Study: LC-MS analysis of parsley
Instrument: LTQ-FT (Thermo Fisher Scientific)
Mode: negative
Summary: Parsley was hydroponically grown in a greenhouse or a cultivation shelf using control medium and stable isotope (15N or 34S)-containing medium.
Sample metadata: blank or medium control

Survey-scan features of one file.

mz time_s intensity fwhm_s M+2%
767.499 6174 1.1e3 28 -
530.228 6176 2.5e3 90 -
502.485 6176 2.1e3 59 -
501.015 6176 1.4e3 33 -
425.184 6176 1.3e3 28 -
453.262 6176 1.3e3 87 -
382.263 6176 1.3e3 79 -
676.530 6176 1.2e3 25 -
644.961 6176 1.0e3 15 -
545.284 6179 1.6e3 69 -
653.299 6179 1.5e3 56 -
470.298 6179 1.4e3 121 -
467.316 6179 1.3e3 25 -
290.908 6179 1.1e3 20 -
543.314 6182 1.9e3 25 -
514.241 6182 1.3e3 48 -
747.528 6182 1.0e3 20 -
677.577 6182 9.3e2 30 -
679.522 6182 8.6e2 18 -
512.961 6184 1.7e3 46 -
430.215 6184 1.7e3 30 -
520.262 6184 1.5e3 72 -
571.363 6184 1.3e3 23 -
545.293 6184 1.0e3 20 -
989.839 6184 1.0e3 74 -
425.277 6184 1.0e3 41 -
715.610 6187 2.6e3 170 -
542.302 6187 1.8e3 82 -
585.351 6187 1.6e3 99 -
394.801 6189 1.4e3 23 -
649.340 6189 1.4e3 59 -
251.238 6189 1.1e3 15 -
755.562 6189 1.0e3 25 -
368.486 6192 2.2e3 53 -
425.171 6192 1.7e3 23 -
844.537 6194 1.6e3 38 -
460.603 6194 1.3e3 20 -
576.318 6194 1.3e3 20 -
877.628 6194 1.2e3 33 -
508.199 6194 1.1e3 56 -
579.225 6194 9.0e2 28 -
557.310 6197 1.7e3 51 -
405.287 6197 1.5e3 43 -
527.204 6197 1.2e3 15 -
1305.961 6197 1.1e3 36 -
787.500 6197 1.1e3 10 -
502.476 6199 2.3e3 36 -
687.561 6199 1.8e3 101 -
267.144 6199 1.7e3 41 -
425.176 6199 1.5e3 43 -
521.093 6199 1.3e3 18 -
747.474 6199 1.2e3 26 -
537.348 6199 1.1e3 18 -
545.970 6199 9.7e2 36 -
960.971 6202 1.5e3 112 -
537.233 6202 1.3e3 33 -
251.247 6202 1.0e3 23 -
552.189 6202 1.0e3 18 -
503.199 6204 1.7e3 52 -
528.304 6204 1.5e3 33 -
734.552 6204 1.3e3 21 -
501.202 6207 1.7e3 84 -
826.450 6207 1.5e3 49 -
716.614 6207 1.3e3 112 -
394.813 6207 1.1e3 16 -
985.707 6207 1.1e3 28 -
527.337 6207 1.1e3 28 -
412.237 6209 1.8e3 74 -
1115.745 6209 1.3e3 33 -
545.293 6209 1.0e3 16 -
618.300 6209 9.4e2 13 -
472.277 6209 8.8e2 18 -
647.343 6212 2.6e3 180 -
738.520 6212 2.0e3 28 -
445.250 6212 1.9e3 51 -
999.866 6212 1.4e3 33 -
522.227 6212 1.3e3 117 -
614.178 6212 1.2e3 21 -
290.912 6212 9.3e2 26 -
634.295 6215 1.5e3 99 -
571.362 6215 1.3e3 18 -
528.295 6215 1.2e3 111 -
325.141 6215 1.2e3 41 -
444.229 6215 1.1e3 10 -
720.573 6217 1.1e3 39 -
525.202 6217 1.0e3 36 -
442.266 6220 2.6e3 21 -
753.549 6220 2.0e3 175 -
921.197 6220 1.9e3 23 -
566.346 6220 1.8e3 127 -
706.587 6220 1.5e3 15 -
759.516 6220 1.4e3 49 -
443.278 6220 1.1e3 21 -
587.322 6222 1.9e3 180 -
498.293 6222 1.8e3 99 -
509.326 6222 1.6e3 26 -
941.843 6222 1.5e3 28 -
564.280 6222 1.4e3 70 -
546.278 6222 1.3e3 88 -
945.578 6222 1.3e3 38 -
532.131 6225 2.1e3 48 -
767.551 6225 1.5e3 83 -
534.128 6225 1.3e3 54 -
1085.824 6225 1.1e3 15 -
380.317 6227 2.0e3 13 -
1090.805 6227 1.3e3 34 -
678.321 6227 1.2e3 39 -
893.558 6230 1.5e3 28 -
756.570 6230 1.2e3 76 -
425.182 6233 1.6e3 23 -
455.277 6233 1.4e3 21 -
480.282 6233 1.1e3 20 -
447.246 6233 8.5e2 26 -
408.269 6235 2.3e3 13 -
754.569 6235 2.1e3 102 -
779.591 6235 1.9e3 76 -
584.350 6235 1.5e3 21 -
514.301 6235 1.0e3 26 -
682.558 6235 8.9e2 21 -
496.345 6238 2.2e3 66 -
444.264 6238 1.8e3 78 -
469.285 6238 1.3e3 55 -
467.307 6238 9.1e2 18 -
596.385 6238 7.9e2 18 -
1305.960 6240 1.4e3 23 -
408.280 6240 1.1e3 24 -
744.514 6240 1.0e3 37 -
723.519 6243 2.2e3 102 -
368.492 6243 1.7e3 104 -
345.465 6243 1.6e3 18 -
453.264 6243 1.2e3 18 -
566.346 6243 1.2e3 45 -
495.443 6243 9.3e2 13 -
521.095 6243 9.1e2 13 -
687.548 6243 9.0e2 29 -
674.363 6246 2.2e3 63 -
502.488 6246 2.1e3 31 -
921.220 6246 1.8e3 26 -
797.478 6246 1.7e3 76 -
764.536 6246 1.6e3 86 -
576.318 6246 1.4e3 36 -
946.581 6246 7.1e2 29 -
679.532 6248 2.3e3 83 -
602.340 6248 2.3e3 160 -
687.561 6248 2.0e3 68 -
571.363 6248 1.6e3 66 -
394.976 6248 1.4e3 53 -
450.790 6248 1.2e3 71 -
912.630 6248 1.2e3 81 -
570.261 6248 9.5e2 29 -
678.536 6251 2.1e3 89 -
604.247 6251 1.2e3 86 -
1128.871 6251 1.2e3 10 -
522.230 6251 1.2e3 13 -
1205.968 6251 1.1e3 16 -
703.575 6251 1.0e3 26 -
517.207 6251 9.8e2 32 -
766.439 6251 9.3e2 57 -
439.219 6251 9.1e2 34 -
678.522 6251 8.4e2 21 -
531.289 6254 2.5e3 47 -
584.357 6254 2.2e3 60 -
523.332 6254 1.4e3 129 -
325.153 6254 1.3e3 18 -
394.825 6254 1.1e3 31 -
452.295 6254 9.9e2 18 -
678.574 6254 9.2e2 26 -
503.227 6254 9.0e2 13 -
1105.485 6256 2.5e3 21 -
502.506 6256 2.1e3 26 -
325.185 6256 1.6e3 84 -
1107.183 6256 1.5e3 21 -
368.507 6256 1.3e3 21 -
455.278 6256 1.2e3 24 -
448.188 6259 2.0e3 117 -
520.263 6259 1.7e3 68 -
527.076 6259 1.2e3 61 -
707.310 6261 1.5e3 39 -
382.263 6261 1.1e3 42 -
532.131 6261 8.8e2 24 -
682.547 6264 2.1e3 96 -
702.544 6264 1.6e3 66 -
788.442 6264 1.4e3 58 -
680.958 6264 1.1e3 42 -
704.551 6264 1.1e3 68 -
758.502 6264 1.1e3 71 -
395.454 6264 1.0e3 26 -
514.307 6267 2.1e3 119 -
691.529 6267 2.0e3 124 -
528.304 6267 1.4e3 71 -
1127.868 6267 1.4e3 29 -
677.579 6267 7.9e2 39 -
493.303 6267 7.9e2 16 -
739.514 6269 1.7e3 129 -
394.819 6269 1.0e3 16 -
675.534 6269 9.9e2 45 -
499.341 6269 8.6e2 40 -
679.512 6269 8.2e2 18 -
441.290 6269 8.1e2 37 -
263.217 6269 7.9e2 24 -
755.567 6272 2.5e3 68 -
789.628 6272 2.4e3 19 -
502.491 6272 2.0e3 19 -
886.612 6272 1.6e3 172 -
345.467 6272 1.6e3 21 -
325.148 6272 1.5e3 42 -
999.867 6272 1.4e3 73 -
1090.806 6272 1.3e3 21 -
682.557 6272 1.1e3 34 -
780.568 6272 9.9e2 13 -
587.257 6272 7.1e2 16 -
520.341 6275 2.5e3 26 -
1105.458 6275 2.5e3 19 -
660.310 6275 2.4e3 139 -
297.153 6275 2.2e3 78 -
794.951 6275 1.6e3 94 -
430.218 6275 1.6e3 29 -
823.516 6275 1.4e3 73 -
1107.202 6275 1.3e3 34 -
509.326 6275 1.3e3 58 -
508.199 6275 1.1e3 29 -
589.319 6275 9.6e2 50 -
584.358 6277 2.1e3 32 -
833.545 6277 1.5e3 63 -
1118.884 6277 1.5e3 55 -
945.578 6277 1.2e3 50 -
821.688 6277 1.2e3 10 -
571.498 6277 1.2e3 29 -
503.282 6277 1.2e3 34 -
449.382 6277 1.2e3 56 -
724.524 6277 1.1e3 16 -
877.629 6277 9.7e2 16 -
694.957 6277 8.9e2 50 -
678.573 6277 8.7e2 29 -
540.322 6280 2.0e3 94 -
823.686 6280 1.4e3 11 -
571.345 6280 1.2e3 37 -
867.600 6280 1.2e3 58 -
501.016 6280 9.6e2 29 -
394.811 6280 9.0e2 24 -
677.588 6280 7.2e2 16 -
582.333 6282 2.0e3 55 -
921.188 6282 1.8e3 13 -
325.133 6282 1.4e3 26 -
510.188 6282 1.3e3 99 -
749.430 6282 1.2e3 86 -
736.559 6282 1.2e3 63 -
450.226 6282 1.2e3 42 -
653.298 6282 1.1e3 16 -
1305.961 6282 1.1e3 42 -
811.537 6285 1.4e3 63 -
825.589 6285 1.3e3 124 -
725.516 6285 1.0e3 26 -
497.354 6285 9.8e2 26 -
566.347 6285 9.7e2 18 -
742.533 6285 9.3e2 21 -
523.378 6285 8.1e2 16 -
547.272 6288 1.3e3 71 -
452.296 6288 1.2e3 40 -
545.279 6288 1.2e3 42 -
517.472 6288 8.6e2 19 -
502.496 6290 2.3e3 21 -
957.135 6290 1.3e3 16 -
834.547 6290 1.2e3 42 -
1044.937 6290 1.2e3 32 -
844.095 6290 1.1e3 27 -
1000.871 6290 1.1e3 13 -
740.516 6290 9.2e2 47 -
127.331 6290 7.9e2 25 -
450.317 6293 1.5e3 16 -
405.287 6293 1.2e3 60 -
545.293 6293 1.1e3 34 -
470.216 6293 1.0e3 21 -
498.342 6293 9.7e2 42 -
520.844 6293 9.7e2 27 -
1205.971 6293 8.9e2 13 -
687.549 6293 8.0e2 26 -
677.525 6296 2.3e3 42 -
545.286 6296 1.6e3 71 -
745.545 6296 1.6e3 11 -
732.602 6296 1.5e3 60 -
502.481 6296 1.3e3 47 -
511.341 6296 1.1e3 63 -
537.577 6296 1.0e3 16 -
747.872 6296 8.9e2 19 -
707.568 6296 8.0e2 13 -
789.616 6298 2.1e3 11 -
368.501 6298 1.0e3 43 -
425.181 6298 8.4e2 24 -
690.915 6301 2.5e3 16 -
778.647 6304 1.7e3 12 -
630.724 6314 2.1e3 27 -
336.854 6320 1.9e3 19 -
336.853 6320 1.3e3 32 -
614.169 6327 1.7e3 25 -
690.939 6327 1.5e3 32 -
552.754 6327 1.4e3 32 -
789.643 6327 1.3e3 35 -
936.576 6327 1.0e3 29 -
502.503 6327 8.5e2 29 -
921.249 6327 8.2e2 38 -
745.646 6330 2.5e3 26 -
552.734 6330 2.4e3 17 -
498.784 6330 2.0e3 26 -
1064.518 6330 1.9e3 32 -
644.714 6330 1.9e3 22 -
615.712 6330 1.5e3 29 -
525.717 6330 1.3e3 19 -
292.869 6330 1.2e3 26 -
878.545 6330 1.2e3 16 -
333.859 6330 1.1e3 22 -
916.589 6330 1.1e3 32 -
667.730 6330 9.8e2 22 -
453.786 6333 2.5e3 26 -
690.917 6333 2.5e3 11 -
614.156 6333 2.3e3 21 -
1381.814 6333 1.8e3 17 -
789.617 6333 1.7e3 15 -
1172.403 6333 1.6e3 12 -
609.725 6333 1.5e3 19 -
1105.463 6333 1.5e3 21 -
1037.509 6333 1.5e3 29 -
624.729 6333 1.5e3 39 -
1343.906 6333 1.4e3 15 -
146.938 6333 1.4e3 12 -
262.858 6333 1.3e3 12 -
502.488 6333 1.3e3 19 -
889.582 6333 1.2e3 29 -
921.215 6333 1.2e3 15 -
1348.942 6333 1.2e3 17 -
625.720 6333 1.2e3 9 -
424.783 6333 1.2e3 22 -
345.462 6333 1.1e3 14 -
517.349 6333 1.1e3 15 -
790.644 6333 1.1e3 29 -
463.795 6333 1.0e3 19 -
325.140 6333 1.0e3 15 -
562.516 6333 9.8e2 18 -
840.154 6333 9.8e2 17 -
425.184 6333 9.2e2 19 -
335.867 6333 8.9e2 19 -
449.944 6333 8.7e2 17 -
394.813 6333 8.5e2 19 -
597.721 6333 8.2e2 22 -
190.927 6333 8.1e2 16 -
745.549 6333 8.0e2 21 -
963.544 6333 7.4e2 21 -
466.795 6333 7.2e2 22 -
368.491 6336 1.0e3 22 -
690.934 6363 7.7e2 17 -
690.936 6390 9.2e2 33 -
